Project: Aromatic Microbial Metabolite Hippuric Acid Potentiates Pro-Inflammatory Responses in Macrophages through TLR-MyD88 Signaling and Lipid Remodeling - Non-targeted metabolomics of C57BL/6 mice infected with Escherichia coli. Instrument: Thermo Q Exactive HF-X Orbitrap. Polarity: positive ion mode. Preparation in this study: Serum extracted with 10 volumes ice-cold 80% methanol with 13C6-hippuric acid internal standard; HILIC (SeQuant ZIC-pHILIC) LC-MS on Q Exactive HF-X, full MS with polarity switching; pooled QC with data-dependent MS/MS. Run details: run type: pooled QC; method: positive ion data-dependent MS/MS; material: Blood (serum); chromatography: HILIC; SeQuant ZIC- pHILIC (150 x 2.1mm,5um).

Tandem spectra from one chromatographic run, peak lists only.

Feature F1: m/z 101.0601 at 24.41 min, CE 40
59.061 : 999
101.060 : 360

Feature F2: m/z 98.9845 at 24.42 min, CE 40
98.984 : 999
82.029 : 33
65.964 : 27

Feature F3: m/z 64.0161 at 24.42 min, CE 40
59.197 : 999
55.166 : 936
56.479 : 891
51.392 : 876
55.491 : 845
56.227 : 845
58.785 : 840
51.036 : 830
55.393 : 797
56.482 : 790
56.631 : 782
58.072 : 754
58.805 : 750
54.983 : 745

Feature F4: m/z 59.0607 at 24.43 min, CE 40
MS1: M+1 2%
59.061 : 999
59.050 : 183

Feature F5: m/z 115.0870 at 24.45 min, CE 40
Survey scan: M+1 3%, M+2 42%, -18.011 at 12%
115.087 : 999
98.060 : 932
72.081 : 576
55.055 : 160
69.070 : 106

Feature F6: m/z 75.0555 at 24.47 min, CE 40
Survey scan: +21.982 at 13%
58.029 : 999
75.055 : 613
69.011 : 62

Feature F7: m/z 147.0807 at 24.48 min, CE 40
147.081 : 999
130.029 : 852
91.054 : 844
123.965 : 311
130.039 : 244
70.993 : 236

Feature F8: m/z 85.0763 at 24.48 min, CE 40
85.076 : 999
68.025 : 679

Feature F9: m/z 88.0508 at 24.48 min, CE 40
70.065 : 999
50.035 : 23

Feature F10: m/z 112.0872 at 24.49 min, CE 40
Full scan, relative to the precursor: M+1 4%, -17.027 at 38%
112.087 : 999
95.060 : 889
70.065 : 469
78.007 : 378
69.924 : 292

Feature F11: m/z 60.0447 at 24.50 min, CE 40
60.045 : 999
50.616 : 43

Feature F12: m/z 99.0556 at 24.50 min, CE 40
99.056 : 999
82.029 : 128

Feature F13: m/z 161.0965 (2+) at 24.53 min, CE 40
161.096 : 999
133.065 : 335
105.070 : 111
133.101 : 102
119.086 : 73
146.073 : 56
91.055 : 44
105.034 : 39
121.064 : 35
152.222 : 32
143.085 : 32
77.652 : 30
206.204 : 28
51.680 : 28

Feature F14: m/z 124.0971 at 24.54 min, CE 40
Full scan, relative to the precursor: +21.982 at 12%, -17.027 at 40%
83.060 : 999

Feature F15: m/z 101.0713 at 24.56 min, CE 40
59.061 : 999
55.055 : 551
101.072 : 476

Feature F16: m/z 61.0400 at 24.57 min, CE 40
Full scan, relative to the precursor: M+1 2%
61.040 : 999

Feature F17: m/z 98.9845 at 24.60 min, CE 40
98.984 : 999
82.029 : 35

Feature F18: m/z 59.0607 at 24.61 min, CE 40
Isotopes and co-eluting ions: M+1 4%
59.061 : 999
59.050 : 183

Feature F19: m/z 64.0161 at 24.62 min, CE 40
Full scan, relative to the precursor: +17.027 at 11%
62.213 : 999
50.101 : 951
53.562 : 822
52.613 : 721
53.546 : 717
54.830 : 683
62.182 : 672
54.761 : 671
61.572 : 664
51.717 : 650
60.382 : 623

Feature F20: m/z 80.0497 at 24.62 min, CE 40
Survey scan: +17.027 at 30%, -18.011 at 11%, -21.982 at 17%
80.050 : 999
68.493 : 34

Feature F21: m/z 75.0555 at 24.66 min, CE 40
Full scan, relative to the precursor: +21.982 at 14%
58.029 : 999
75.056 : 556
53.738 : 56
70.759 : 53
50.175 : 48

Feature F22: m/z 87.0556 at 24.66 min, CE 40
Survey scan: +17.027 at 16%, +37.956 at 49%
87.056 : 999
70.066 : 907
59.060 : 637
67.970 : 531

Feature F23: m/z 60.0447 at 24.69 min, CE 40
60.045 : 999
51.289 : 53

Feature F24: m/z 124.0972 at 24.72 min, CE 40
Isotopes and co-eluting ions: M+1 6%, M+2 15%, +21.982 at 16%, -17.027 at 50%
83.061 : 999

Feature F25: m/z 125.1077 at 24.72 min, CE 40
125.107 : 999
109.921 : 174
84.081 : 173
64.979 : 163

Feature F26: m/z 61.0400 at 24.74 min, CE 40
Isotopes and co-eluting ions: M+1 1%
61.040 : 999
59.067 : 8

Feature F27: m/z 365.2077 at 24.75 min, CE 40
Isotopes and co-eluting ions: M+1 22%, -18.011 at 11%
193.134 : 999
365.209 : 485
165.140 : 217
295.164 : 61
239.139 : 48
103.039 : 46
106.877 : 35

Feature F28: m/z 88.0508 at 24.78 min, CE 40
70.065 : 999
60.045 : 41
88.051 : 35

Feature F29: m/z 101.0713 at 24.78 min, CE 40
59.061 : 999
101.071 : 757
55.055 : 464

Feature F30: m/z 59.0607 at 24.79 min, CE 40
59.061 : 999
52.261 : 16

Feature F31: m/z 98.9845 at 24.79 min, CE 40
98.984 : 999
82.029 : 46
55.018 : 31
67.071 : 28

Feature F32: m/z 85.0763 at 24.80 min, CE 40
85.076 : 999
68.025 : 744

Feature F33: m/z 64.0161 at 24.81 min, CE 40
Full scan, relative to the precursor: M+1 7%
59.726 : 999
50.203 : 772
58.436 : 731
58.228 : 710
61.003 : 688
60.183 : 687
60.411 : 683
54.494 : 679
60.194 : 677
60.057 : 654
57.640 : 653
50.922 : 634
50.418 : 633
60.394 : 633

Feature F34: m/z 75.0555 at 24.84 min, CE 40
58.029 : 999
75.056 : 632
56.275 : 51

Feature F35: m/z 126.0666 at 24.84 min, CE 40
126.067 : 999
67.440 : 161
58.753 : 153

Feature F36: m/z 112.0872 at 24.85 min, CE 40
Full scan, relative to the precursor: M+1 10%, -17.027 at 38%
95.061 : 999
112.087 : 851
91.876 : 310

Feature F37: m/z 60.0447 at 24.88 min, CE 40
60.045 : 999
50.225 : 40

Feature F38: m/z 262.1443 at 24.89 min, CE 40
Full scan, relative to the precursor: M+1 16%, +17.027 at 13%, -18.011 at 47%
262.146 : 999
91.055 : 345
216.139 : 182
131.086 : 94
244.134 : 84
184.098 : 77
188.143 : 73
105.070 : 61
100.039 : 56
145.102 : 51
100.935 : 50
110.030 : 49

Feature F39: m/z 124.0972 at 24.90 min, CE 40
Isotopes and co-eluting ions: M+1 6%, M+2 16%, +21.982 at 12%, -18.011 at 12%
107.060 : 999
66.057 : 728

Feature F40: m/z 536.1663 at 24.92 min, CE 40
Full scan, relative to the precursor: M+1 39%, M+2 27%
299.061 : 999
73.047 : 315
167.056 : 306
149.045 : 224
344.976 : 222
503.108 : 208
91.058 : 191
281.050 : 115
205.894 : 113
359.030 : 112
458.816 : 108
292.358 : 107
191.964 : 105

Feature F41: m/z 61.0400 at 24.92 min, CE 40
61.040 : 999
53.906 : 11

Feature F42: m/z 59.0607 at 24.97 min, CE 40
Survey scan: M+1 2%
59.061 : 999
59.050 : 218

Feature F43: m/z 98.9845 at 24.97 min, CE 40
98.984 : 999
92.278 : 28

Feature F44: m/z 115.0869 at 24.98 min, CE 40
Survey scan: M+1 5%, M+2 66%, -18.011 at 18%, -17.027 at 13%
115.087 : 999
98.060 : 817
72.081 : 588
55.055 : 171
69.070 : 134
80.058 : 110

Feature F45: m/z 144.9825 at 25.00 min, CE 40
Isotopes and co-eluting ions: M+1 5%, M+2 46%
121.967 : 999

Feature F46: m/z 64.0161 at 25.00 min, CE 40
55.570 : 999
56.051 : 784

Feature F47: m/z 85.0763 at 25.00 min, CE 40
85.077 : 999
68.025 : 696

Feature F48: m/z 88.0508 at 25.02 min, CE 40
70.065 : 999
88.051 : 33
60.045 : 32

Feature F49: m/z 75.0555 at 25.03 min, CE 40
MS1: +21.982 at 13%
58.029 : 999
75.056 : 638

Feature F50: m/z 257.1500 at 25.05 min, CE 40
257.151 : 999
194.117 : 206
183.114 : 148
116.071 : 139
194.136 : 137
134.168 : 84

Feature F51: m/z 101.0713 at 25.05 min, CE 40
59.061 : 999
55.054 : 387
83.831 : 268

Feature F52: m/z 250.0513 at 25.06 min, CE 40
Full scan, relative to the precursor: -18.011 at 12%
250.052 : 999
232.076 : 521
160.968 : 452
162.100 : 285
105.034 : 254
186.952 : 132
85.926 : 124
238.899 : 113
76.933 : 110

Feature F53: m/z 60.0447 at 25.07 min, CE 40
60.045 : 999
56.308 : 39

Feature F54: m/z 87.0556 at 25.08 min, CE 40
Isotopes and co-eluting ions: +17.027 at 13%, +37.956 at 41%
87.055 : 999
73.041 : 451
64.901 : 431

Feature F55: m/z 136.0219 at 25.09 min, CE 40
136.022 : 999
109.011 : 51

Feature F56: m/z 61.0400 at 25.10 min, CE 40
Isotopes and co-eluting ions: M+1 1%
61.040 : 999

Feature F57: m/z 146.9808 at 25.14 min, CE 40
91.055 : 999
130.029 : 748
123.965 : 506
119.086 : 395
90.873 : 359
129.069 : 344
120.045 : 307

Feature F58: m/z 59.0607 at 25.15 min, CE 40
59.061 : 999
53.848 : 21
54.233 : 19

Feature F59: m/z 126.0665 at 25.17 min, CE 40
126.066 : 999
80.050 : 179

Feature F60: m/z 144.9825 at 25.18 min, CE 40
121.966 : 999
66.515 : 218
88.987 : 203
74.167 : 183
50.731 : 160
53.534 : 159

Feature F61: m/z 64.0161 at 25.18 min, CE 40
61.559 : 999
55.781 : 917
55.967 : 862

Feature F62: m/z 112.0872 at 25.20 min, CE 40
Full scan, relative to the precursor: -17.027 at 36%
112.087 : 999
95.061 : 433
70.065 : 392
68.038 : 326
97.959 : 310

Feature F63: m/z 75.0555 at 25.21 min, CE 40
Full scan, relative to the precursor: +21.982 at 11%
58.029 : 999
75.056 : 518
59.482 : 63
61.022 : 52

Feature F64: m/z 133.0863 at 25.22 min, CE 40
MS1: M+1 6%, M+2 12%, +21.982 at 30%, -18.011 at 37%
105.071 : 999
91.055 : 591

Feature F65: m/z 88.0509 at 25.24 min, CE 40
70.065 : 999
88.051 : 36

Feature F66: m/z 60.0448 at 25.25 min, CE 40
60.045 : 999
60.056 : 335
60.081 : 189

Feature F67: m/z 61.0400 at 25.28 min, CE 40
61.040 : 999
58.973 : 9

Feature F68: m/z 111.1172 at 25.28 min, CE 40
70.040 : 999
83.061 : 615
69.070 : 406
70.065 : 360
55.055 : 279

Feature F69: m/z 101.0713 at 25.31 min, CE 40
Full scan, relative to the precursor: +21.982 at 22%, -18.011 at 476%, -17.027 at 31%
59.061 : 999
77.012 : 405
55.055 : 384
87.890 : 361
55.082 : 355

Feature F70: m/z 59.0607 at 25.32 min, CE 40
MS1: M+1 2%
59.061 : 999
53.010 : 16

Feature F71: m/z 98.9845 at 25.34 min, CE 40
98.984 : 999
82.029 : 38
80.974 : 31
89.120 : 29
96.856 : 29

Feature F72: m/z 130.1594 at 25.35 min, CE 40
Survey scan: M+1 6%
91.055 : 999
82.539 : 600
76.271 : 549
120.507 : 474
73.494 : 463

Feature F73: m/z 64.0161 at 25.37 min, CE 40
50.373 : 999
57.841 : 678
59.913 : 610
62.144 : 596
56.378 : 592
54.608 : 584
50.455 : 580
53.959 : 550
59.713 : 549
52.790 : 549
50.318 : 546
59.003 : 540
50.443 : 539
52.266 : 531

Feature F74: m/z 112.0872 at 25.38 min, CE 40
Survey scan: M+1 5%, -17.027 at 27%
112.087 : 999
95.061 : 925
95.963 : 313

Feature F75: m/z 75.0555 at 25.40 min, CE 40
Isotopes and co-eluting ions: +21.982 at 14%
58.029 : 999
75.055 : 614
54.912 : 50

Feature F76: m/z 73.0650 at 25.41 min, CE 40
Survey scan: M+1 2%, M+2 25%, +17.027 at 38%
73.065 : 999
55.055 : 59

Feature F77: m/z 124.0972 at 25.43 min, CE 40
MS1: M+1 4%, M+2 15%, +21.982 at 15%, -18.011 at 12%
83.060 : 999
58.900 : 509

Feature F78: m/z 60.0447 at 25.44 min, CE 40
60.045 : 999
60.056 : 334
60.081 : 232

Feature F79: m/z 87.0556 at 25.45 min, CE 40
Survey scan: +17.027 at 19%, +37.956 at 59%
87.044 : 999
87.056 : 795
87.064 : 680
87.092 : 557
87.100 : 346

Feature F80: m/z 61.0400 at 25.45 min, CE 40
61.040 : 999

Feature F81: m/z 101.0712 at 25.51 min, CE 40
59.061 : 999
55.055 : 464
101.072 : 385
59.049 : 322

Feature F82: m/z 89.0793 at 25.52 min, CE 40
89.079 : 999
72.045 : 442
72.081 : 233
71.069 : 169

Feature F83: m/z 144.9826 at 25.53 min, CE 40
121.966 : 999
77.901 : 254
92.029 : 250

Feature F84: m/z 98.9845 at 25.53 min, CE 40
98.984 : 999
81.045 : 30
82.029 : 27
88.007 : 26

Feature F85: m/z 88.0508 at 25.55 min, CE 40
70.065 : 999
68.050 : 28
73.056 : 23

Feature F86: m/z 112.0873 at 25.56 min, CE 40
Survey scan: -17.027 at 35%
95.061 : 999
112.087 : 848

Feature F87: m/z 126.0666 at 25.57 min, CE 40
126.066 : 999
108.045 : 225
101.867 : 195

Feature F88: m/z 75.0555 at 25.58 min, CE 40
58.029 : 999
75.056 : 615
50.279 : 53
53.343 : 49
56.055 : 46

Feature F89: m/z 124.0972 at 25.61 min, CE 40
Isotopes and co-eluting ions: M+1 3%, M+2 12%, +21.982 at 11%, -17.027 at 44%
83.060 : 999
51.074 : 601

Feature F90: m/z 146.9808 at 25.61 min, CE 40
130.029 : 999
91.054 : 977
123.965 : 335

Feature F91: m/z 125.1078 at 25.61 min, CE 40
125.107 : 999
103.042 : 123
108.144 : 110
